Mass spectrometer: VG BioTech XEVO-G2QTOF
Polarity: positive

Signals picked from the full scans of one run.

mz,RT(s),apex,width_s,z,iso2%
594.272,351,2.6e2,5,-,-
533.205,351,2.5e2,9,-,-
1040.407,354,2.7e2,6,-,-
459.153,354,1.8e2,8,-,-
501.211,354,1.7e2,9,-,-
651.187,355,2.9e2,11,-,-
745.135,355,2.4e2,7,-,-
613.161,355,1.7e2,6,-,-
311.239,355,1.7e2,9,-,-
612.287,355,1.2e2,10,-,-
469.264,355,1.1e2,7,-,-
183.139,355,1.0e2,10,-,-
569.249,356,1.7e2,4,-,-
661.401,356,1.7e2,6,-,-
891.445,356,2.1e2,6,-,-
909.464,356,1.9e2,3,-,-
532.210,356,1.7e2,3,-,-
501.193,356,1.1e2,10,-,-
130.961,356,1.1e2,3,-,-
171.149,356,1.1e2,12,-,-
545.185,357,3.5e2,3,-,-
169.089,357,3.2e2,4,-,-
469.250,357,1.4e2,3,-,-
113.017,357,1.3e2,3,-,-
447.226,357,1.3e2,4,-,-
749.099,357,1.1e2,5,-,-
279.229,357,1.1e2,5,-,-
153.126,358,1.4e2,3,-,-
529.192,359,2.3e2,3,-,-
186.951,359,1.4e2,3,-,-
111.519,359,1.2e2,9,-,-
465.226,359,1.1e2,3,-,-
163.041,359,2.3e2,4,-,-
286.591,362,2.8e2,3,-,-
550.209,362,2.3e2,5,-,-
302.569,362,2.1e2,4,-,-
611.255,362,1.4e2,2,-,-
142.124,362,1.4e2,9,-,-
571.233,362,1.3e2,4,-,-
169.976,363,2.2e2,6,-,-
193.122,363,1.9e2,3,-,-
526.212,363,1.2e2,6,-,-
610.161,364,1.4e2,3,-,-
188.958,364,1.4e2,4,-,-
184.986,364,1.5e2,6,-,-
483.190,364,1.3e2,2,-,-
1082.759,364,1.2e2,3,-,-
511.194,365,2.4e2,1,-,-
111.523,365,1.3e2,4,-,-
537.245,365,2.6e2,3,-,-
153.122,365,1.1e2,3,-,-
142.116,365,1.1e2,3,-,-
148.063,365,1.0e2,5,-,-
184.982,366,1.6e2,2,-,-
128.948,366,1.9e2,3,-,-
547.209,366,1.5e2,4,-,-
544.197,366,1.4e2,1,-,-
149.929,366,1.1e2,2,-,-
355.100,366,1.1e2,2,-,-
171.146,366,1.7e2,3,-,-
130.966,366,2.5e2,3,-,-
565.146,367,1.9e2,1,-,-
1082.609,367,1.4e2,2,-,-
389.189,367,1.1e2,2,-,-
582.212,367,1.0e2,2,-,-
169.088,367,1.5e2,4,-,-
184.989,367,1.2e2,2,-,-
581.194,367,2.5e2,2,-,-
535.199,367,1.5e2,2,-,-
110.018,367,3.2e2,8,-,-
483.215,367,2.2e2,1,-,-
171.993,367,1.2e2,8,-,-
581.209,367,3.3e2,3,-,-
188.958,367,1.5e2,6,-,-
115.111,367,1.5e2,6,-,-
171.988,367,1.4e2,2,-,-
581.224,368,1.3e2,1,-,-
483.240,368,1.0e2,2,-,-
191.163,368,3.0e2,5,-,-
163.039,368,1.8e2,1,-,-
156.992,368,1.2e2,2,-,-
229.125,368,1.4e2,1,-,-
154.990,368,1.6e2,2,-,-
141.979,368,1.4e2,2,-,-
560.285,368,3.3e2,1,-,-
515.223,368,2.9e2,1,-,-
184.981,368,2.3e2,1,-,-
483.207,368,2.0e2,1,-,-
213.151,368,1.8e2,5,-,-
156.988,368,1.2e2,3,-,-
947.657,368,1.1e2,1,-,-
610.157,368,1.1e2,1,-,-
90.506,369,3.1e2,1,-,-
199.986,369,1.7e2,1,-,-
498.228,369,1.7e2,1,-,-
184.985,369,3.0e2,3,-,-
537.214,369,1.7e2,3,-,-
153.127,370,2.7e2,3,-,-
186.955,370,2.5e2,4,-,-
561.282,370,3.1e2,3,1,-
